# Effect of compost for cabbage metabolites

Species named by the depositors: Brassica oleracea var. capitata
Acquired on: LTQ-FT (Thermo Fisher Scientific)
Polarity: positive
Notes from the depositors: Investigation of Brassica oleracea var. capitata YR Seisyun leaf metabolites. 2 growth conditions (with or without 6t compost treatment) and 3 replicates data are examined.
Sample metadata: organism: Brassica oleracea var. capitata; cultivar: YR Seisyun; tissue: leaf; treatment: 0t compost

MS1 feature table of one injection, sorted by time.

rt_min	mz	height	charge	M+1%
53.74	845.481	1.9e4	-	-
53.74	824.509	1.9e4	1	51
53.74	397.383	1.6e4	-	-
53.74	311.994	1.4e4	-	-
53.74	838.567	1.2e4	-	-
53.74	1126.726	9.4e3	-	-
53.77	309.997	2.5e4	-	-
53.77	924.605	1.8e4	-	-
53.77	830.511	1.7e4	-	-
53.77	352.259	1.2e4	-	-
53.77	816.640	9.2e3	-	-
53.77	870.706	8.3e3	-	-
53.82	818.413	1.6e4	2	92
53.82	824.575	9.2e3	-	-
53.85	829.508	4.2e4	-	-
53.85	382.029	3.2e4	-	-
53.85	189.018	1.5e4	-	-
53.85	1133.742	1.3e4	-	-
53.85	297.290	1.1e4	-	-
53.85	653.571	8.9e3	-	-
53.87	381.035	4.1e4	-	-
53.87	117.589	1.3e4	-	-
53.87	998.289	9.2e3	-	-
53.87	1017.498	9.1e3	-	-
53.90	309.997	2.5e4	-	-
53.90	628.499	1.6e4	-	-
53.92	726.343	3.8e4	-	-
53.92	609.270	3.1e4	-	-
53.92	625.275	1.7e4	-	-
53.92	496.117	1.2e4	-	-
53.92	1141.578	9.4e3	-	-
53.95	269.814	1.1e4	-	-
53.95	728.333	8.7e3	-	-
53.97	1315.738	1.8e4	-	-
53.97	266.232	1.5e4	-	-
53.97	188.021	1.4e4	-	-
53.97	378.019	1.1e4	-	-
53.97	376.020	1.0e4	-	-
54.00	188.019	3.0e4	-	-
54.00	363.181	1.9e4	-	-
54.00	1286.170	1.5e4	1	77
54.00	609.239	1.1e4	-	-
54.00	236.168	9.3e3	-	-
54.03	725.495	2.9e4	-	-
54.03	363.174	1.4e4	2	50
54.03	359.750	1.3e4	-	-
54.03	269.809	1.2e4	-	-
54.03	1444.404	1.0e4	-	-
54.05	1383.398	1.1e4	-	-
54.08	189.018	1.5e4	-	-
54.08	496.421	1.3e4	-	-
54.08	539.636	1.2e4	-	-
54.08	724.461	1.1e4	-	-
54.08	1028.514	1.1e4	-	-
54.08	223.506	9.6e3	-	-
54.10	308.000	3.5e4	-	-
54.10	729.447	1.7e4	-	-
54.10	1443.401	1.2e4	-	-
54.13	1372.378	1.6e4	-	-
54.13	539.623	1.3e4	-	-
54.13	1120.696	8.8e3	-	-
54.15	1119.655	1.2e4	-	-
54.20	117.589	1.7e4	-	-
54.20	1384.396	1.4e4	-	-
54.20	1219.778	1.1e4	-	-
54.20	1101.770	9.0e3	-	-
54.20	493.110	8.9e3	-	-
54.25	382.029	2.7e4	-	-
54.28	381.035	4.0e4	-	-
54.31	283.282	1.3e4	-	-
54.31	1036.429	9.2e3	-	-
54.33	866.598	1.6e4	-	-
54.33	266.232	1.3e4	-	-
54.33	223.508	1.1e4	-	-
54.36	766.532	3.0e4	1	57
54.36	787.477	1.5e4	-	-
54.36	888.580	1.5e4	-	-
54.39	587.467	3.6e4	-	-
54.39	766.509	2.6e4	-	-
54.39	1127.691	1.8e4	-	-
54.39	1184.670	1.7e4	2	121
54.39	749.520	1.4e4	-	-
54.39	363.174	1.2e4	-	-
54.39	644.591	9.1e3	-	-
54.41	308.000	3.4e4	-	-
54.41	716.567	2.4e4	-	-
54.41	1357.794	2.1e4	1	104
54.41	1030.793	1.6e4	-	-
54.41	311.994	1.2e4	-	-
54.41	374.569	9.6e3	-	-
54.44	780.564	1.3e4	-	-
54.47	282.273	3.1e4	-	-
54.47	309.997	2.2e4	-	-
54.47	808.557	1.9e4	-	-
54.47	323.306	1.9e4	-	-
54.47	1372.387	8.8e3	-	-
54.49	561.818	2.7e4	-	-
54.49	1495.768	1.7e4	-	-
54.49	117.589	1.5e4	-	-
54.49	269.813	1.4e4	-	-
